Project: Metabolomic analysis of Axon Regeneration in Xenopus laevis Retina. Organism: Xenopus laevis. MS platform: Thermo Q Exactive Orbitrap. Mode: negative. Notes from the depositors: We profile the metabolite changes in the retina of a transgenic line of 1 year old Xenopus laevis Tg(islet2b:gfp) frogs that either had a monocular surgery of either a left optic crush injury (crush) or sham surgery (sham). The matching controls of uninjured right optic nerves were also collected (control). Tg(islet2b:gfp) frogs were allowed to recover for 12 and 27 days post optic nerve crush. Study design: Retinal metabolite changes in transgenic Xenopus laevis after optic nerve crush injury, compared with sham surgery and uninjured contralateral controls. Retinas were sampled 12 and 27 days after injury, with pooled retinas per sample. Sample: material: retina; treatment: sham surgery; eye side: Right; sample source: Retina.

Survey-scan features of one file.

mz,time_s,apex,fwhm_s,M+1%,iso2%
180.9724,646,2.1e4,4,-,-
248.9605,646,7.6e3,5,-,-
172.0873,653,4.1e4,5,-,-
248.9606,653,8.7e3,5,-,-
172.0873,658,3.5e4,4,-,-
180.9724,658,2.5e4,4,-,-
208.0643,658,2.2e4,4,-,-
119.0339,658,1.9e4,6,-,-
128.9586,658,1.4e4,19,-,-
127.0002,658,1.2e4,10,-,-
174.9554,664,3.4e4,8,-,-
172.0873,664,3.4e4,4,-,-
208.0643,664,2.0e4,8,-,-
180.9724,664,1.9e4,7,-,-
188.9712,664,1.8e4,7,-,-
127.0002,664,1.2e4,6,-,-
421.2271,664,1.0e4,6,-,-
134.8642,664,9.2e3,12,-,-
134.8651,664,7.2e3,7,-,-
210.0614,664,6.9e3,9,-,-
235.0836,664,6.1e3,8,-,-
158.9778,664,5.3e3,5,-,-
170.9436,664,5.1e3,6,-,-
202.9870,664,4.7e3,9,-,-
194.9882,664,3.7e3,13,-,-
158.9902,666,3.2e3,14,-,-
119.0339,668,1.6e4,9,-,-
174.9554,676,4.2e4,5,-,-
172.0873,676,4.2e4,4,-,-
132.8669,676,2.3e4,6,-,-
208.0643,676,2.1e4,4,-,-
180.9724,676,2.0e4,4,-,-
105.0182,676,1.8e4,6,-,-
127.0002,676,1.4e4,6,-,-
421.2271,676,1.1e4,13,-,-
119.0339,676,1.0e4,5,-,-
248.9605,676,9.2e3,5,-,-
102.9556,676,6.1e3,6,-,-
208.0643,682,3.0e4,4,-,-
82.9707,682,2.9e4,12,-,-
127.0003,682,1.3e4,5,-,-
134.8639,682,1.2e4,4,-,-
210.0614,682,8.7e3,3,-,-
248.9605,682,6.7e3,4,-,-
105.9593,682,6.2e3,4,-,-
174.9554,686,4.4e4,4,-,-
208.0643,686,3.6e4,8,-,-
132.8668,686,3.6e4,8,-,-
190.9279,686,3.2e4,7,-,-
180.9724,686,2.9e4,6,-,-
204.9437,686,2.7e4,5,-,-
188.9712,686,2.6e4,5,-,-
197.8075,686,2.1e4,4,-,-
127.0002,686,1.8e4,4,-,-
128.9585,686,1.2e4,12,-,-
210.0614,686,1.2e4,8,-,-
248.9605,686,1.0e4,4,-,-
194.9882,686,6.4e3,9,-,-
158.9903,686,3.9e3,5,-,-
262.9763,686,3.7e3,12,-,-
82.9529,688,2.4e4,4,-,-
119.0339,688,1.8e4,10,-,-
134.8638,688,1.7e4,4,-,-
421.2271,688,1.2e4,5,-,-
84.9499,688,7.7e3,5,-,-
218.0932,688,7.5e3,5,-,-
170.9435,688,7.2e3,8,-,-
316.9483,688,2.7e3,12,-,-
208.9342,691,3.2e4,6,-,-
210.9313,691,1.1e4,7,-,-
235.0836,691,9.0e3,7,-,-
256.0496,691,7.3e3,7,-,-
159.8444,691,6.8e3,7,-,-
168.8355,691,4.2e3,7,-,-
80.9736,697,8.2e3,4,-,-
82.9528,698,6.7e3,5,-,-
84.9498,700,3.5e3,5,-,-
82.9529,701,4.3e4,3,-,-
92.0058,701,1.4e4,7,-,-
119.0339,701,1.3e4,4,-,-
107.9927,701,6.1e3,4,-,-
93.0067,701,5.1e3,8,-,-
92.9268,701,4.9e3,5,-,-
189.8573,702,3.8e3,6,-,-
158.8459,704,3.5e4,3,-,-
105.0182,704,2.4e4,5,-,-
166.8323,704,1.8e4,3,-,-
186.8830,704,3.5e3,6,-,-
168.8355,704,3.2e3,9,-,-
130.9563,704,2.2e3,7,-,-
187.8604,705,2.6e4,4,-,-
174.9554,705,2.0e4,4,-,-
161.8416,705,2.0e4,5,-,-
190.9279,705,1.7e4,4,-,-
189.8575,705,1.6e4,3,-,-
136.8621,705,1.6e4,4,-,-
170.8701,705,1.6e4,5,-,-
163.8387,705,1.5e4,4,-,-
180.9724,705,1.4e4,5,-,-
172.8672,705,8.9e3,4,-,-
127.0002,705,8.6e3,5,-,-
188.9712,705,8.5e3,4,-,-
204.9437,705,8.0e3,6,-,-
248.9605,705,7.6e3,5,-,-
105.9593,705,5.0e3,5,-,-
170.9435,705,4.6e3,4,-,-
170.8326,705,4.1e3,15,-,-
189.9310,705,4.0e3,5,-,-
258.9161,705,3.8e3,6,-,-
129.9747,705,3.7e3,9,-,-
140.9851,705,3.1e3,10,-,-
238.9316,705,2.5e3,23,-,-
134.8639,706,3.8e4,4,-,-
255.8222,706,2.2e4,4,-,-
257.8193,706,2.1e4,5,-,-
208.9342,706,1.3e4,6,-,-
159.8443,706,8.9e3,6,-,-
259.8164,706,8.7e3,10,-,-
210.9313,706,5.9e3,8,-,-
256.9195,706,3.4e3,6,-,-
187.8604,710,4.4e4,4,-,-
170.8701,710,3.9e4,4,-,-
190.9279,710,3.7e4,4,-,-
174.9554,710,2.9e4,4,-,-
166.8324,710,2.8e4,9,-,-
161.8416,710,2.5e4,4,-,-
172.8672,710,2.4e4,5,-,-
180.8990,710,2.3e4,5,-,-
136.8621,710,2.3e4,4,-,-
163.8387,710,2.2e4,4,-,-
127.0002,710,1.6e4,4,-,-
188.9712,710,1.5e4,4,-,-
92.0058,710,1.5e4,4,-,-
128.9586,710,1.4e4,9,-,-
248.9605,710,8.6e3,4,-,-
208.9342,710,8.0e3,7,-,-
258.9160,710,7.5e3,5,-,-
242.9435,710,6.0e3,10,-,-
194.9882,710,4.8e3,4,-,-
104.9527,710,4.8e3,5,-,-
421.2271,710,3.9e3,6,-,-
178.9421,710,3.7e3,23,-,-
171.8703,710,3.6e3,10,-,-
160.9147,710,2.8e3,22,-,-
187.8604,715,4.2e4,5,-,-
189.8575,715,2.6e4,6,-,-
170.8701,715,2.3e4,6,-,-
190.9279,715,2.2e4,6,-,-
180.8990,715,1.2e4,4,-,-
127.0002,715,1.2e4,6,-,-
188.9712,715,9.5e3,5,-,-
286.0811,715,5.7e3,15,-,-
262.9763,715,4.0e3,13,-,-
82.9706,717,3.4e4,4,-,-
180.9724,717,2.0e4,6,-,-
128.9586,717,1.7e4,7,-,-
119.0339,717,1.4e4,6,-,-
93.0067,717,1.2e4,4,-,-
92.9268,717,1.1e4,7,-,-
107.9927,717,1.0e4,5,-,-
94.9893,717,8.4e3,4,-,-
381.1604,717,7.1e3,12,-,-
105.9593,717,6.0e3,5,-,-
94.9239,717,5.9e3,4,-,-
104.9527,717,5.9e3,4,-,-
194.9882,717,5.2e3,6,-,-
129.9747,717,4.5e3,5,-,-
89.0232,717,4.4e3,6,-,-
87.7124,717,2.9e3,8,-,-
330.9638,717,2.6e3,14,-,-
96.9864,717,2.2e3,6,-,-
236.0958,717,2.2e3,14,-,-
257.8193,719,2.4e4,10,-,-
193.8150,719,1.0e4,12,-,-
188.8969,719,9.2e3,4,-,-
140.9118,719,4.9e3,19,-,-
200.8050,719,3.0e3,14,-,-
256.9195,719,2.9e3,8,-,-
169.9280,719,2.4e3,7,-,-
189.8575,722,4.0e4,3,-,-
218.0932,722,3.9e4,12,-,-
201.8016,722,3.3e4,4,-,-
136.8621,722,3.2e4,4,-,-
255.8221,722,2.5e4,10,-,-
172.8672,722,1.6e4,5,-,-
180.8990,722,1.4e4,3,-,-
155.8733,722,1.3e4,13,-,-
136.8609,722,1.2e4,4,-,-
248.9605,722,9.5e3,5,-,-
186.1031,722,9.2e3,4,-,-
135.9700,722,8.3e3,9,-,-
219.8549,722,8.2e3,4,-,-
148.0065,722,6.7e3,10,-,-
167.9309,722,6.5e3,4,-,-
173.0844,722,5.1e3,7,-,-
119.9459,722,4.8e3,21,-,-
190.8940,722,4.8e3,6,-,-
185.8651,722,4.4e3,14,-,-
157.8708,722,3.9e3,14,-,-
142.9089,722,3.8e3,17,-,-
298.0966,722,3.6e3,14,-,-
146.9650,722,3.4e3,13,-,-
250.1117,722,3.1e3,20,-,-
179.8411,722,2.2e3,8,-,-
203.7986,722,2.2e3,18,-,-
190.9279,723,2.6e4,4,-,-
170.8701,723,2.6e4,4,-,-
92.0058,723,2.0e4,3,-,-
204.9437,723,1.7e4,5,-,-
102.9556,723,1.0e4,4,-,-
188.9712,723,7.6e3,5,-,-
344.9793,723,3.9e3,41,-,-
107.9927,724,8.5e3,5,-,-
94.9893,724,7.3e3,5,-,-
92.9268,724,4.3e3,5,-,-
212.9788,727,5.7e3,52,-,-
144.9909,727,2.8e3,52,-,-
166.8324,728,4.3e4,3,-,-
136.8621,728,4.2e4,4,-,-
174.9554,728,3.7e4,4,-,-
180.9724,728,3.7e4,4,-,-
172.8671,728,3.7e4,4,-,-
180.8990,728,3.1e4,4,-,-
184.8858,728,2.5e4,4,-,-
127.0002,728,2.5e4,4,-,-
248.9605,728,2.1e4,4,-,-
119.0339,728,2.0e4,5,-,-
257.8193,728,1.7e4,5,-,-
286.0812,728,1.5e4,6,-,-
155.8732,728,1.5e4,4,-,-
102.9556,728,1.4e4,5,-,-
136.8609,728,1.4e4,4,-,-
194.9147,728,1.4e4,5,-,-
258.9160,728,1.3e4,6,-,-
255.8221,728,1.3e4,3,-,-
193.8150,728,1.2e4,4,-,-
218.9594,728,1.2e4,7,-,-
182.8960,728,1.1e4,6,-,-
126.8800,728,1.1e4,7,-,-
135.9700,728,1.1e4,4,-,-
219.8550,728,9.3e3,5,-,-
189.9309,728,8.9e3,4,-,-
381.1603,728,8.5e3,5,-,-
214.1346,728,8.5e3,6,-,-
148.0064,728,8.5e3,4,-,-
191.8545,728,8.4e3,6,-,-
105.9592,728,8.1e3,4,-,-
170.9434,728,8.0e3,6,-,-
129.9747,728,7.9e3,4,-,-
221.8521,728,7.8e3,4,-,-
272.9318,728,7.8e3,7,-,-
138.8591,728,7.2e3,5,-,-
128.8770,728,7.0e3,7,-,-
194.9882,728,6.9e3,6,-,-
242.9434,728,6.8e3,7,-,-
262.9762,728,6.6e3,7,-,-
173.0843,728,6.6e3,4,-,-
92.9268,728,6.5e3,5,-,-
316.9480,728,6.2e3,7,-,-
248.8871,728,6.0e3,12,-,-
196.9118,728,5.5e3,7,-,-
113.9878,728,5.4e3,7,-,-
206.9440,728,5.4e3,7,-,-
167.9309,728,5.2e3,5,-,-
158.9777,728,5.0e3,4,-,-
190.8939,728,4.7e3,5,-,-
157.8714,728,4.5e3,12,-,-
142.9089,728,4.5e3,5,-,-
119.9459,728,4.4e3,5,-,-
159.8443,728,4.2e3,6,-,-
179.9022,728,4.2e3,6,-,-
118.9297,728,4.1e3,6,-,-
162.9021,728,3.9e3,6,-,-
206.0124,728,3.9e3,7,-,-
126.9348,728,3.7e3,13,-,-
383.1574,728,3.5e3,17,-,-
68.9944,728,3.1e3,5,-,-
222.0801,728,2.9e3,17,-,-
307.9610,728,2.8e3,7,-,-
232.1090,728,2.7e3,18,-,-
238.8581,728,2.4e3,9,-,-
187.8604,731,3.2e4,3,-,-
190.9279,738,3.2e4,5,-,-
82.9706,738,1.9e4,4,-,-
166.9148,741,2.4e3,10,-,-
134.8650,743,3.9e4,4,-,-
128.9585,743,2.4e4,4,-,-
180.8990,743,2.1e4,4,-,-
180.9724,743,1.9e4,9,-,-
135.9700,743,8.0e3,5,-,-
89.0232,743,7.9e3,12,-,-
105.9592,743,6.2e3,7,-,-
137.0082,743,4.7e3,13,-,-
96.9864,743,4.1e3,13,-,-
162.9816,743,3.8e3,6,-,-
130.9556,743,3.0e3,15,-,-
75.0075,743,2.4e3,10,-,-
87.0075,743,2.4e3,8,-,-
82.9706,746,3.9e4,3,-,-
136.8621,746,3.8e4,6,-,-
184.8859,746,2.2e4,7,-,-
127.0002,746,2.0e4,5,-,-
136.8609,746,1.5e4,5,-,-
107.9926,746,1.3e4,4,-,-
188.9711,746,1.3e4,3,-,-
182.8961,746,9.1e3,10,-,-
272.9318,746,8.2e3,9,-,-
262.9763,746,8.2e3,5,-,-
138.8591,746,7.7e3,7,-,-
248.8871,746,7.5e3,8,-,-
196.9119,746,5.9e3,9,-,-
188.9326,746,5.5e3,5,-,-
244.9854,746,4.5e3,44,-,-
167.9310,746,4.5e3,10,-,-
202.9870,746,4.3e3,10,-,-
171.8704,746,4.2e3,9,-,-
238.9315,746,4.1e3,8,-,-
88.0027,746,4.1e3,9,-,-
262.9029,746,3.6e3,10,-,-
169.8732,746,3.6e3,9,-,-
140.9851,746,3.6e3,8,-,-
250.1117,746,3.6e3,8,-,-
256.9593,746,3.4e3,15,-,-
168.8748,746,3.4e3,8,-,-
284.0810,746,3.3e3,7,-,-
118.9297,746,3.2e3,9,-,-
166.9235,746,3.0e3,7,-,-
178.9423,746,2.8e3,8,-,-
232.9146,746,2.7e3,10,-,-
150.9245,746,2.7e3,7,-,-
249.0993,746,2.6e3,10,-,-
138.9059,746,2.4e3,5,-,-
202.9483,746,2.4e3,10,-,-
250.8842,746,2.3e3,7,-,-
208.8264,746,2.3e3,6,-,-
87.7133,746,2.3e3,8,-,-
311.1689,746,2.2e3,7,-,-
210.8236,746,2.2e3,7,-,-
214.8796,746,2.1e3,7,-,-
172.8672,747,3.8e4,5,-,-
174.9554,747,2.9e4,4,-,-
163.8387,747,2.5e4,5,-,-
102.9556,747,2.1e4,4,-,-
119.0339,747,1.9e4,8,-,-
194.9148,747,1.9e4,5,-,-
186.8830,747,1.5e4,9,-,-
248.9605,747,1.4e4,4,-,-
218.9595,747,1.3e4,7,-,-
158.9902,747,1.2e4,15,-,-
126.8800,747,1.2e4,7,-,-
258.9160,747,1.1e4,5,-,-
146.9377,747,1.1e4,9,-,-
191.8545,747,1.1e4,7,-,-
193.8151,747,1.0e4,8,-,-
189.9310,747,9.0e3,9,-,-
155.8733,747,8.9e3,8,-,-
194.9882,747,8.8e3,5,-,-
381.1603,747,8.7e3,7,26,-
186.1031,747,8.3e3,8,-,-
92.9268,747,8.1e3,9,-,-
170.9435,747,7.7e3,12,-,-
203.9468,747,7.5e3,7,-,-
129.9748,747,6.7e3,7,-,-
148.0065,747,6.5e3,5,-,-
214.1347,747,6.3e3,4,-,-
316.9481,747,6.1e3,7,-,-
113.9878,747,5.7e3,5,-,-
206.9441,747,5.7e3,9,-,-
174.8642,747,5.2e3,7,-,-
136.9088,747,5.2e3,9,-,-
196.9465,747,4.9e3,7,-,-
242.9435,747,4.8e3,5,-,-
228.9939,747,4.7e3,8,-,-
173.0843,747,4.5e3,9,-,-
159.8779,747,4.4e3,7,-,-
128.8770,747,4.4e3,9,-,-
150.9407,747,4.3e3,9,-,-
119.9459,747,4.2e3,6,-,-
298.0966,747,4.2e3,10,-,-
124.0063,747,3.9e3,12,-,-
330.9639,747,3.8e3,10,-,-
159.8443,747,3.6e3,6,-,-
182.0219,747,3.5e3,5,-,-
179.9021,747,3.3e3,15,-,-
142.9089,747,3.0e3,15,-,-
238.8582,747,3.0e3,9,-,-
236.0959,747,2.9e3,12,-,-
162.9021,747,2.9e3,14,-,-
185.8448,747,2.8e3,4,-,-
206.0125,747,2.7e3,8,-,-
220.9599,747,2.6e3,15,-,-
208.9306,747,2.6e3,9,-,-
232.1091,747,2.6e3,3,-,-
114.9887,747,2.5e3,5,-,-
421.2271,747,2.5e3,14,-,-
194.9238,747,2.5e3,7,-,-
286.9475,747,2.3e3,8,-,-
141.8671,747,2.3e3,6,-,-
222.0801,747,2.2e3,14,-,-
208.9396,747,2.2e3,8,-,-
